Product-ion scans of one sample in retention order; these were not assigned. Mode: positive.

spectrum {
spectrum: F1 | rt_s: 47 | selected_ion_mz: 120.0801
Peak;m/z (Th);Relative intensity
1;79.980;12
2;93.071;16
3;102.967;14
4;120.079;100
}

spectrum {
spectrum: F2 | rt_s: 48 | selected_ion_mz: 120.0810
Peak;m/z (Th);Relative intensity
1;116.510;13
2;120.081;100
}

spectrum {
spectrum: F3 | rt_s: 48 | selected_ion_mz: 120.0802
Peak;m/z (Th);Relative intensity
1;108.507;16
2;120.082;100
}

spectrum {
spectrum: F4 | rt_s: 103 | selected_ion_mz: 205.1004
Peak;m/z (Th);Relative intensity
1;146.058;19
2;162.070;9
3;188.070;100
4;189.081;12
5;205.097;81
}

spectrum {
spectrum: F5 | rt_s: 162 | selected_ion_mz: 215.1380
Peak;m/z (Th);Relative intensity
1;155.104;38
2;193.000;12
3;215.134;100
}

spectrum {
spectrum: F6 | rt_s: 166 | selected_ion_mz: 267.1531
Peak;m/z (Th);Relative intensity
1;185.130;73
2;249.060;100
3;249.111;67
4;256.969;71
}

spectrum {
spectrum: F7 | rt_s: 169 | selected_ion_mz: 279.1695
Peak;m/z (Th);Relative intensity
1;86.099;46
2;120.081;76
3;149.027;18
4;167.080;17
5;171.066;13
6;234.127;25
7;235.146;16
8;243.030;4
9;255.115;8
10;261.133;14
11;261.156;19
12;279.167;100
}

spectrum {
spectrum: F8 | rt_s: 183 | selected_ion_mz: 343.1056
Peak;m/z (Th);Relative intensity
1;173.079;9
2;181.049;100
3;182.052;18
4;185.013;9
5;203.025;8
6;235.067;8
7;243.161;8
8;267.151;11
9;281.226;8
10;315.063;9
11;325.095;14
12;326.100;8
13;341.266;7
14;343.110;21
}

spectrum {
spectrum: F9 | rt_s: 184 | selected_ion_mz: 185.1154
Peak;m/z (Th);Relative intensity
1;93.038;16
2;127.097;11
3;169.975;8
4;181.128;9
5;185.116;100
}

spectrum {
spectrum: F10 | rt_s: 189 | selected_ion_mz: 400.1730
Peak;m/z (Th);Relative intensity
1;158.119;10
2;221.107;40
3;222.114;5
4;247.123;8
5;254.057;6
6;255.029;8
7;265.147;6
8;295.092;7
9;323.152;9
10;323.224;5
11;352.201;23
12;353.199;10
13;383.259;5
14;400.170;100
}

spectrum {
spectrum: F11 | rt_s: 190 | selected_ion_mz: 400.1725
Peak;m/z (Th);Relative intensity
1;191.104;14
2;196.087;13
3;221.109;86
4;222.117;15
5;234.936;15
6;247.133;14
7;248.132;9
8;269.083;24
9;292.916;9
10;352.210;51
11;353.101;14
12;354.203;8
13;360.906;17
14;400.174;100
}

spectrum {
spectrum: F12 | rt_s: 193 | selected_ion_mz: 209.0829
Peak;m/z (Th);Relative intensity
1;133.100;12
2;162.008;17
3;185.012;11
4;191.071;12
5;209.082;100
}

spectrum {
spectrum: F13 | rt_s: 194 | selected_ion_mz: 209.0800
Peak;m/z (Th);Relative intensity
1;84.966;8
2;97.058;12
3;125.028;5
4;145.036;9
5;153.056;10
6;177.052;16
7;178.119;3
8;179.059;2
9;181.089;6
10;182.129;8
11;192.075;14
12;209.083;100
}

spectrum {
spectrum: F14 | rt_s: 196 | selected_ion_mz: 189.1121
Peak;m/z (Th);Relative intensity
1;107.088;15
2;143.115;13
3;153.081;14
4;159.896;4
5;163.142;7
6;167.972;8
7;171.097;28
8;172.102;8
9;189.110;100
}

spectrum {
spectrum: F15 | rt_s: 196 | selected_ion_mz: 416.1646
Peak;m/z (Th);Relative intensity
1;118.087;14
2;174.108;19
3;177.040;15
4;196.081;18
5;202.114;14
6;207.090;42
7;225.108;16
8;247.125;71
9;248.116;15
10;263.073;14
11;311.085;21
12;380.127;18
13;411.010;15
14;416.162;100
}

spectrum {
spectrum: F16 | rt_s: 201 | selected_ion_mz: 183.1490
Peak;m/z (Th);Relative intensity
1;123.078;11
2;141.933;7
3;156.138;100
4;157.115;2
5;157.135;9
6;159.969;20
7;160.973;10
8;165.092;10
9;183.151;84
}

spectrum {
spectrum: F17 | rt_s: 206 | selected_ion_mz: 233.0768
Peak;m/z (Th);Relative intensity
1;107.112;7
2;233.076;100
}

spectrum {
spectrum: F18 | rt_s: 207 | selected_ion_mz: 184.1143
Peak;m/z (Th);Relative intensity
1;83.089;25
2;127.071;16
3;143.088;21
4;156.139;81
5;159.966;36
6;161.098;82
7;162.102;15
8;163.111;35
9;179.108;18
10;184.113;100
}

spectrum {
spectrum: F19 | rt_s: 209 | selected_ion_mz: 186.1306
Peak;m/z (Th);Relative intensity
1;89.042;33
2;93.060;16
3;118.064;4
4;125.983;12
5;128.951;14
6;142.989;8
7;144.000;13
8;145.104;14
9;162.100;8
10;163.113;100
11;167.017;17
12;181.129;19
13;182.117;17
14;186.128;82
}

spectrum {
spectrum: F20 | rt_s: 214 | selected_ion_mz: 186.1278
Peak;m/z (Th);Relative intensity
1;99.065;7
2;107.081;11
3;116.003;17
4;128.094;15
5;145.105;20
6;163.114;100
7;181.125;44
8;184.066;11
9;186.130;54
}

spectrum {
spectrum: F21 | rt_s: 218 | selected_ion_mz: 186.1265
Peak;m/z (Th);Relative intensity
1;111.049;11
2;127.094;13
3;145.104;41
4;151.157;11
5;163.114;100
6;164.126;10
7;181.124;24
8;182.124;11
}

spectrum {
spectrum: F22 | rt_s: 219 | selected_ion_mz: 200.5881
Peak;m/z (Th);Relative intensity
1;99.090;52
2;113.110;69
3;116.994;36
4;167.115;28
5;171.991;36
6;178.066;94
7;181.124;36
8;196.081;100
9;198.039;74
}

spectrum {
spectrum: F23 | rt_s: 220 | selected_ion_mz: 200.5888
Peak;m/z (Th);Relative intensity
1;89.055;45
2;99.092;71
3;113.107;69
4;116.973;52
5;166.062;38
6;171.160;49
7;176.007;47
8;178.067;91
9;196.080;100
10;197.003;54
11;197.078;58
12;198.037;70
}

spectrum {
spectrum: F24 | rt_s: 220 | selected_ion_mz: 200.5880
Peak;m/z (Th);Relative intensity
1;100.094;29
2;113.105;39
3;166.069;24
4;170.072;43
5;176.024;36
6;176.969;26
7;177.962;23
8;178.058;23
9;179.066;31
10;183.104;33
11;196.074;100
12;198.035;73
}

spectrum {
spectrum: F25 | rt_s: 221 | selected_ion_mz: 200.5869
Peak;m/z (Th);Relative intensity
1;113.108;73
2;177.057;31
3;196.083;18
4;198.044;100
}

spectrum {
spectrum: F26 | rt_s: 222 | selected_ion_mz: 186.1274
Peak;m/z (Th);Relative intensity
1;85.102;12
2;89.044;14
3;93.037;9
4;127.095;8
5;139.109;7
6;144.922;8
7;145.105;10
8;155.112;7
9;161.104;17
10;163.114;100
11;164.124;7
12;181.123;29
13;182.130;7
14;183.131;18
}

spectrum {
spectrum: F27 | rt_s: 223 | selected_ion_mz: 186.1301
Peak;m/z (Th);Relative intensity
1;79.028;16
2;127.094;11
3;138.981;12
4;139.104;8
5;145.108;15
6;163.114;100
7;164.113;53
8;181.126;72
9;182.118;10
10;186.131;71
}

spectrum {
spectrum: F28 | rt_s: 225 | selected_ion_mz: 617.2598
Peak;m/z (Th);Relative intensity
1;143.102;5
2;177.115;8
3;267.942;5
4;283.169;6
5;285.176;6
6;314.107;6
7;339.274;5
8;429.844;5
9;496.021;7
10;501.093;6
11;519.317;5
12;599.188;6
13;615.322;6
14;617.263;100
}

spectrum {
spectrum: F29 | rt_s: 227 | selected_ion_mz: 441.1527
Peak;m/z (Th);Relative intensity
1;115.054;28
2;227.161;12
3;235.094;9
4;263.102;13
5;291.167;12
6;304.689;6
7;341.245;12
8;359.243;7
9;395.145;20
10;395.180;16
11;398.192;10
12;407.184;10
13;439.296;18
14;441.157;100
}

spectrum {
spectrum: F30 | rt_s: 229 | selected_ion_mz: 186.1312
Peak;m/z (Th);Relative intensity
1;93.035;10
2;99.064;10
3;127.092;11
4;144.003;9
5;145.104;30
6;153.094;10
7;162.015;13
8;163.034;8
9;163.115;86
10;169.078;2
11;181.123;16
12;181.947;7
13;182.121;12
14;186.131;100
}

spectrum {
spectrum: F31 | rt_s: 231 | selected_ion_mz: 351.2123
Peak;m/z (Th);Relative intensity
1;101.060;5
2;138.126;8
3;166.098;9
4;171.112;6
5;203.135;8
6;219.231;2
7;249.107;8
8;251.122;6
9;313.118;12
10;335.279;5
11;349.200;6
12;351.210;100
}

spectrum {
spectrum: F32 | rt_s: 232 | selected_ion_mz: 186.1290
Peak;m/z (Th);Relative intensity
1;95.014;5
2;99.060;5
3;127.963;6
4;139.075;5
5;145.103;9
6;161.102;6
7;163.114;100
8;164.120;10
9;175.088;5
10;176.106;6
11;181.012;5
12;181.131;13
13;182.134;8
14;186.128;82
}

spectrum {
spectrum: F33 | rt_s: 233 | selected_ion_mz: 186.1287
Peak;m/z (Th);Relative intensity
1;99.059;11
2;121.068;38
3;140.995;7
4;141.187;8
5;143.029;16
6;144.089;13
7;145.104;24
8;159.973;11
9;163.114;100
10;164.121;7
11;181.125;28
12;182.124;14
13;186.130;86
}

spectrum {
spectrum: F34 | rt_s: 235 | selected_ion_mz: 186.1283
Peak;m/z (Th);Relative intensity
1;99.064;9
2;107.052;5
3;127.094;14
4;135.087;7
5;145.103;9
6;147.110;8
7;163.115;100
8;167.143;7
9;169.131;8
10;177.016;6
11;181.127;51
12;181.953;6
13;182.136;7
14;186.129;70
}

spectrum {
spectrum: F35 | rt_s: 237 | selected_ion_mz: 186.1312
Peak;m/z (Th);Relative intensity
1;79.019;5
2;97.992;8
3;99.061;3
4;117.071;8
5;151.074;5
6;161.106;2
7;163.114;100
8;164.128;7
9;180.020;5
10;181.125;40
11;182.128;3
12;186.130;53
}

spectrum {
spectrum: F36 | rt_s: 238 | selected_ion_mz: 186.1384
Peak;m/z (Th);Relative intensity
1;82.940;4
2;89.039;5
3;127.093;9
4;143.112;3
5;145.106;12
6;147.099;4
7;162.972;4
8;163.114;100
9;164.115;9
10;176.026;3
11;181.126;12
12;182.132;3
}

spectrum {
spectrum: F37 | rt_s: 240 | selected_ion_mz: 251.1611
Peak;m/z (Th);Relative intensity
1;117.090;12
2;120.081;8
3;157.098;4
4;170.106;13
5;187.007;8
6;202.107;9
7;251.162;100
}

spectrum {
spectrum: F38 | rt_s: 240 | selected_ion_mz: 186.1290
Peak;m/z (Th);Relative intensity
1;93.036;17
2;95.011;4
3;127.094;15
4;145.107;8
5;163.113;100
6;164.118;4
7;181.127;33
8;186.132;52
}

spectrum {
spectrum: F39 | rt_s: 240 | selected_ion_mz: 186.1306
Peak;m/z (Th);Relative intensity
1;79.021;6
2;85.067;6
3;105.038;5
4;127.092;10
5;128.100;5
6;139.987;7
7;141.061;5
8;145.103;23
9;161.103;4
10;163.114;100
11;170.061;4
12;181.124;46
13;182.129;7
14;186.132;86
}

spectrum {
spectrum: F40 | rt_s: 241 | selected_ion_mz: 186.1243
Peak;m/z (Th);Relative intensity
1;79.021;16
2;89.041;10
3;107.054;4
4;121.071;6
5;144.000;5
6;145.102;33
7;146.110;6
8;163.114;100
9;163.850;2
10;164.120;16
11;165.107;5
12;176.027;3
13;181.124;31
14;182.130;6
}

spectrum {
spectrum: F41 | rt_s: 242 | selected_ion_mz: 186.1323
Peak;m/z (Th);Relative intensity
1;89.042;3
2;99.061;9
3;127.098;12
4;128.100;3
5;130.052;4
6;145.108;7
7;153.093;4
8;163.070;3
9;163.114;100
10;164.117;3
11;168.067;5
12;181.126;37
13;182.129;6
14;186.131;41
}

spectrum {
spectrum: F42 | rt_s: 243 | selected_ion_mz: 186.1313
Peak;m/z (Th);Relative intensity
1;95.015;4
2;96.018;5
3;99.062;7
4;117.003;5
5;127.093;12
6;145.105;15
7;145.934;6
8;163.116;100
9;164.115;15
10;177.014;7
11;181.125;26
12;181.947;6
13;182.130;6
14;186.131;65
}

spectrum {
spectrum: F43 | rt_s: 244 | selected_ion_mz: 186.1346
Peak;m/z (Th);Relative intensity
1;77.002;4
2;79.021;4
3;89.942;5
4;95.014;4
5;117.074;5
6;127.089;7
7;135.078;4
8;145.103;6
9;161.999;4
10;162.998;4
11;163.115;100
12;164.114;11
13;168.144;5
14;181.125;42
}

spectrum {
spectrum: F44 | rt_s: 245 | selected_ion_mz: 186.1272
Peak;m/z (Th);Relative intensity
1;100.059;10
2;120.011;7
3;121.067;9
4;127.094;13
5;128.100;4
6;140.994;5
7;145.101;11
8;162.011;8
9;163.113;100
10;164.120;19
11;165.117;14
12;177.019;9
13;181.126;36
14;181.955;10
}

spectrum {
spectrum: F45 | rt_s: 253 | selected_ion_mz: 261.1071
Peak;m/z (Th);Relative intensity
1;147.116;17
2;233.355;5
3;244.132;13
4;261.109;100
}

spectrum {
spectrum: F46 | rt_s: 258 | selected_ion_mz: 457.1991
Peak;m/z (Th);Relative intensity
1;387.228;23
2;399.436;6
3;437.183;19
4;447.040;9
5;450.249;12
6;454.286;15
7;455.190;17
8;457.198;100
}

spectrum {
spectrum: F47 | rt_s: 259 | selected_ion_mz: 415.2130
Peak;m/z (Th);Relative intensity
1;95.088;31
2;178.064;24
3;183.113;26
4;209.092;31
5;213.129;43
6;255.087;28
7;275.137;28
8;283.178;26
9;297.141;34
10;326.108;25
11;351.177;24
12;397.211;31
13;413.257;26
14;415.219;100
}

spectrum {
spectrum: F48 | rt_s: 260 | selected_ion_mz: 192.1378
Peak;m/z (Th);Relative intensity
1;119.050;18
2;192.137;100
}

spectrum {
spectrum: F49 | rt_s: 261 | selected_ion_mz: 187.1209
Peak;m/z (Th);Relative intensity
1;98.983;10
2;129.067;8
3;145.101;9
4;159.001;8
5;163.109;10
6;164.112;14
7;181.121;15
8;183.122;13
9;187.118;100
}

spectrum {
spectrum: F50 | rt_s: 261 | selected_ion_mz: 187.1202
Peak;m/z (Th);Relative intensity
1;128.097;27
2;143.072;43
3;145.106;34
4;160.010;24
5;163.125;15
6;164.112;31
7;181.128;100
}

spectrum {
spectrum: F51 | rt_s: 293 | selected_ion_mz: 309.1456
Peak;m/z (Th);Relative intensity
1;84.962;57
2;127.071;44
3;131.084;36
4;134.069;43
5;143.055;47
6;161.058;49
7;162.067;64
8;163.081;40
9;175.081;34
10;235.073;100
11;237.080;44
12;256.106;36
13;267.098;34
14;307.182;47
}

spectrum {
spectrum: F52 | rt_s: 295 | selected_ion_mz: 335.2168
Peak;m/z (Th);Relative intensity
1;77.034;9
2;234.055;7
3;243.212;10
4;317.219;7
5;319.281;4
6;331.210;5
7;333.194;6
8;335.219;100
}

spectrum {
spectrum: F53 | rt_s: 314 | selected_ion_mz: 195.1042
Peak;m/z (Th);Relative intensity
1;94.038;27
2;167.076;100
}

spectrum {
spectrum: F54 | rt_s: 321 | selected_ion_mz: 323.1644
Peak;m/z (Th);Relative intensity
1;81.070;9
2;125.018;13
3;147.077;10
4;167.068;12
5;173.086;16
6;176.089;18
7;177.086;15
8;183.079;8
9;185.087;16
10;216.117;10
11;261.123;9
12;281.121;18
13;304.099;8
14;323.160;100
}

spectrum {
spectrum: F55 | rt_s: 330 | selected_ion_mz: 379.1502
Peak;m/z (Th);Relative intensity
1;135.117;9
2;227.131;9
3;228.980;12
4;256.248;11
5;295.021;8
6;295.190;8
7;301.138;12
8;303.190;9
9;338.155;8
10;343.177;7
11;362.297;9
12;367.027;8
13;377.275;23
14;379.153;100
}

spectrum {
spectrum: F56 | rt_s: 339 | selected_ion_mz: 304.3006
Peak;m/z (Th);Relative intensity
1;91.055;38
2;123.115;39
3;201.178;44
4;212.237;100
5;213.252;62
6;300.283;22
7;302.257;67
8;302.309;55
}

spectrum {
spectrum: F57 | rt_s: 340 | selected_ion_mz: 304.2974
Peak;m/z (Th);Relative intensity
1;212.242;11
2;245.128;4
3;251.179;4
4;259.122;4
5;279.161;6
6;285.095;1
7;302.303;5
8;304.297;100
}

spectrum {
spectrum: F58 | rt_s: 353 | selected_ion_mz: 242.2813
Peak;m/z (Th);Relative intensity
1;80.950;6
2;173.137;15
3;177.018;9
4;225.044;9
5;225.111;13
6;225.219;11
7;242.284;100
}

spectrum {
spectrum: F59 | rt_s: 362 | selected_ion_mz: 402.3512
Peak;m/z (Th);Relative intensity
1;86.102;1
2;113.004;1
3;182.125;1
4;271.158;1
5;283.262;68
6;284.265;9
7;285.264;2
8;285.284;2
9;297.289;1
10;302.980;2
11;320.245;1
12;320.286;2
13;350.307;1
14;402.356;100
}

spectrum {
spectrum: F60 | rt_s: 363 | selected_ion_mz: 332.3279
Peak;m/z (Th);Relative intensity
1;91.057;12
2;107.089;13
3;118.855;9
4;119.045;10
5;119.084;100
6;135.115;24
7;213.245;13
8;217.164;16
9;243.215;24
10;251.191;16
11;266.902;14
12;270.222;9
13;282.246;11
14;300.255;15
}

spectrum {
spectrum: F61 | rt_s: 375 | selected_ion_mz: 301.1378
Peak;m/z (Th);Relative intensity
1;237.104;13
2;243.094;8
3;262.965;9
4;263.224;11
5;271.084;8
6;299.126;9
7;301.140;100
}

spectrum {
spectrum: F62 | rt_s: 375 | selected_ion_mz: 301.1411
Peak;m/z (Th);Relative intensity
1;95.083;8
2;123.114;9
3;175.093;10
4;188.032;2
5;245.070;5
6;267.233;6
7;274.890;6
8;282.283;7
9;283.240;15
10;284.203;5
11;285.235;9
12;301.144;100
}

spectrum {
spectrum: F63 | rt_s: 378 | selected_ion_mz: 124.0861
Peak;m/z (Th);Relative intensity
1;124.039;54
2;124.088;100
}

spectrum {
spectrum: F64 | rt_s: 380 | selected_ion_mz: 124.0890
Peak;m/z (Th);Relative intensity
1;101.021;17
2;107.087;15
3;124.091;100
}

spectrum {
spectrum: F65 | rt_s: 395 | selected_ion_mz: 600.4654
Peak;m/z (Th);Relative intensity
1;147.064;11
2;175.150;11
3;213.114;8
4;213.131;8
5;250.815;8
6;289.189;9
7;309.281;8
8;327.103;8
9;342.257;9
10;373.185;8
11;415.252;7
12;439.325;11
13;597.352;8
14;600.461;100
}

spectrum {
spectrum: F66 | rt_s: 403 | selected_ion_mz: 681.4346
Peak;m/z (Th);Relative intensity
1;155.101;6
2;175.095;5
3;195.127;8
4;278.194;5
5;335.192;6
6;351.251;14
7;416.300;4
8;493.331;6
9;536.333;5
10;649.441;4
11;662.427;8
12;679.413;12
13;679.493;6
14;681.433;100
}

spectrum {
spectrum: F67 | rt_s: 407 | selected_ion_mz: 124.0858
Peak;m/z (Th);Relative intensity
1;123.092;9
2;124.086;100
}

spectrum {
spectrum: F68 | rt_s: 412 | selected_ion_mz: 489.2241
Peak;m/z (Th);Relative intensity
1;105.069;100
2;106.076;19
3;111.047;7
4;119.047;8
5;155.103;6
6;205.160;6
7;247.087;7
8;249.115;25
9;250.109;6
10;267.213;6
11;369.171;18
12;387.033;8
13;487.362;18
14;489.226;12
}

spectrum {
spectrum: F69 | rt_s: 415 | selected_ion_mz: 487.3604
Peak;m/z (Th);Relative intensity
1;105.071;6
2;124.085;3
3;141.057;2
4;184.071;2
5;201.098;2
6;358.950;2
7;379.285;2
8;393.199;3
9;412.220;3
10;453.262;3
11;455.347;2
12;471.315;2
13;485.392;2
14;487.361;100
}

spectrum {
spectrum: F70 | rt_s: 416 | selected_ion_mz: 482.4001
Peak;m/z (Th);Relative intensity
1;149.051;13
2;183.122;11
3;207.032;11
4;208.034;12
5;224.062;13
6;225.047;22
7;273.103;12
8;283.180;17
9;299.077;17
10;315.288;19
11;463.333;11
12;465.370;100
13;480.272;13
14;482.407;41
}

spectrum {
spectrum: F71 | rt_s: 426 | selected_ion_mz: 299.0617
Peak;m/z (Th);Relative intensity
1;111.122;11
2;213.159;9
3;225.044;13
4;239.235;10
5;248.994;9
6;265.076;11
7;269.987;9
8;281.048;11
9;282.067;16
10;283.038;42
11;284.036;10
12;284.128;10
13;285.022;18
14;299.062;100
}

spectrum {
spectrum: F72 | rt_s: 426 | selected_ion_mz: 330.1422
Peak;m/z (Th);Relative intensity
1;103.074;31
2;109.104;17
3;165.159;17
4;169.103;17
5;207.122;37
6;212.133;17
7;239.239;69
8;240.242;24
9;257.228;18
10;284.030;20
11;299.054;100
12;313.274;55
13;314.279;71
14;328.274;24
}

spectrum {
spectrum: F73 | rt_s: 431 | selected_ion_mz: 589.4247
Peak;m/z (Th);Relative intensity
1;109.070;2
2;159.094;2
3;168.109;3
4;211.061;2
5;280.128;2
6;301.215;2
7;411.362;44
8;412.366;10
9;429.371;2
10;530.343;2
11;587.299;2
12;587.387;2
13;587.549;2
14;589.430;100
}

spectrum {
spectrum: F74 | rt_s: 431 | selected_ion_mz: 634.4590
Peak;m/z (Th);Relative intensity
1;191.134;6
2;283.264;17
3;285.295;10
4;313.269;6
5;315.183;6
6;341.151;6
7;426.347;7
8;435.325;6
9;445.338;8
10;459.290;6
11;631.423;8
12;632.373;7
13;632.425;10
14;634.453;100
}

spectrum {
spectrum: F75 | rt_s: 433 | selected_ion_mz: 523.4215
Peak;m/z (Th);Relative intensity
1;109.062;25
2;111.080;21
3;123.115;17
4;127.142;17
5;133.087;100
6;168.109;20
7;192.017;17
8;211.133;17
9;265.157;27
10;297.260;18
11;327.203;30
12;329.297;21
13;521.362;46
14;523.425;97
}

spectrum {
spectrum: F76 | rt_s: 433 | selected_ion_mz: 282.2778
Peak;m/z (Th);Relative intensity
1;105.071;100
2;149.130;80
3;155.144;73
4;182.154;50
5;199.168;36
6;209.009;50
7;219.207;48
8;237.210;67
9;240.094;47
10;243.242;45
11;245.221;52
12;263.236;51
13;264.246;43
14;265.245;76
}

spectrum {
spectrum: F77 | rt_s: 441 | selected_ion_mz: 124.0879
Peak;m/z (Th);Relative intensity
1;107.062;4
2;124.087;100
}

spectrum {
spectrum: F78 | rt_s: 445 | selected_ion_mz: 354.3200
Peak;m/z (Th);Relative intensity
1;77.007;6
2;85.098;5
3;93.035;6
4;99.064;6
5;107.047;6
6;147.081;6
7;313.293;22
8;317.206;6
9;331.303;100
10;332.302;23
11;349.301;10
12;349.327;9
13;351.320;6
14;354.318;98
}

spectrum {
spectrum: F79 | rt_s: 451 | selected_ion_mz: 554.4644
Peak;m/z (Th);Relative intensity
1;89.059;10
2;133.085;13
3;177.114;10
4;223.068;7
5;227.044;8
6;255.270;8
7;285.011;7
8;299.296;8
9;343.318;7
10;355.068;8
11;371.098;14
12;537.432;42
13;539.429;9
14;554.469;100
}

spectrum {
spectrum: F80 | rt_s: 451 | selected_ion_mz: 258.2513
Peak;m/z (Th);Relative intensity
1;83.087;29
2;111.077;34
3;117.092;29
4;129.091;25
5;131.107;38
6;151.148;22
7;187.160;34
8;201.192;20
9;226.180;21
10;240.203;24
11;242.122;11
12;258.253;100
}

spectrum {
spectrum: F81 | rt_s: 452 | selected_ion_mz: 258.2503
Peak;m/z (Th);Relative intensity
1;89.059;14
2;93.068;12
3;97.102;14
4;103.079;25
5;111.119;10
6;117.091;23
7;121.101;9
8;181.159;12
9;215.200;10
10;237.212;16
11;258.250;100
}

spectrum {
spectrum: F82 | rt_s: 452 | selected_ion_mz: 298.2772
Peak;m/z (Th);Relative intensity
1;89.057;5
2;103.075;8
3;109.100;4
4;113.061;6
5;137.136;4
6;201.189;4
7;239.237;41
8;240.241;10
9;257.154;5
10;257.248;100
11;258.251;9
12;275.248;5
13;275.271;8
14;276.264;13
}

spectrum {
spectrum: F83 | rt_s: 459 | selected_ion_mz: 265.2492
Peak;m/z (Th);Relative intensity
1;79.057;22
2;95.088;15
3;109.099;3
4;125.138;24
5;163.151;17
6;165.163;10
7;177.160;20
8;194.138;16
9;207.139;11
10;247.244;13
11;249.155;6
12;265.250;100
}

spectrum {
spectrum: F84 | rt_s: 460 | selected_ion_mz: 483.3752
Peak;m/z (Th);Relative intensity
1;95.089;6
2;109.101;4
3;121.103;3
4;125.094;4
5;147.079;3
6;189.108;8
7;190.116;3
8;265.258;5
9;423.340;5
10;447.375;3
11;463.275;3
12;481.240;4
13;481.363;34
14;483.376;100
}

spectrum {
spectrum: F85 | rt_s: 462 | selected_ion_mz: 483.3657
Peak;m/z (Th);Relative intensity
1;95.081;4
2;97.104;9
3;107.086;11
4;124.035;6
5;125.086;5
6;149.103;6
7;171.101;14
8;189.113;22
9;211.141;5
10;227.138;5
11;465.388;7
12;467.372;4
13;481.362;41
14;483.367;100
}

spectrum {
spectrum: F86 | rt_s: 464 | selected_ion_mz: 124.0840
Peak;m/z (Th);Relative intensity
1;123.091;4
2;124.036;26
3;124.088;100
4;124.309;1
}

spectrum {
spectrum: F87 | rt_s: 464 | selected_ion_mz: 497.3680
Peak;m/z (Th);Relative intensity
1;195.096;16
2;227.094;9
3;261.144;9
4;274.188;9
5;353.242;9
6;379.243;10
7;381.279;67
8;397.273;9
9;439.326;12
10;466.337;9
11;479.342;10
12;481.364;9
13;495.369;93
14;497.361;100
}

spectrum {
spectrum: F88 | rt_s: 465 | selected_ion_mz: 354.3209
Peak;m/z (Th);Relative intensity
1;77.038;4
2;79.015;4
3;95.016;6
4;99.063;6
5;107.086;4
6;117.078;5
7;230.147;4
8;263.242;4
9;313.295;12
10;314.295;11
11;331.303;86
12;332.307;24
13;333.306;7
14;354.320;100
}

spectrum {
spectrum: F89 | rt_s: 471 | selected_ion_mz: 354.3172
Peak;m/z (Th);Relative intensity
1;132.099;19
2;145.102;13
3;161.098;14
4;207.132;15
5;226.222;19
6;230.141;13
7;245.127;15
8;257.222;17
9;296.295;25
10;313.282;13
11;331.301;100
12;332.308;44
13;350.306;13
14;354.315;74
}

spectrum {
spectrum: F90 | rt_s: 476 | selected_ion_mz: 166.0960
Peak;m/z (Th);Relative intensity
1;124.084;18
2;166.095;100
}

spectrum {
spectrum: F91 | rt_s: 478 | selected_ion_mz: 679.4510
Peak;m/z (Th);Relative intensity
1;87.046;27
2;121.100;23
3;147.077;22
4;179.105;23
5;227.130;21
6;234.160;28
7;423.207;28
8;491.344;46
9;505.353;29
10;527.380;29
11;603.309;21
12;675.441;36
13;677.440;100
14;677.497;33
}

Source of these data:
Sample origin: Homo sapiens
Instrument: maXis
Preparation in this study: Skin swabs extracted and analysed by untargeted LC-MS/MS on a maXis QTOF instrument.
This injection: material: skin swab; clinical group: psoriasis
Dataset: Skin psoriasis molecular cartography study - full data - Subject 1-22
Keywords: Skin, Psoriasis
MassIVE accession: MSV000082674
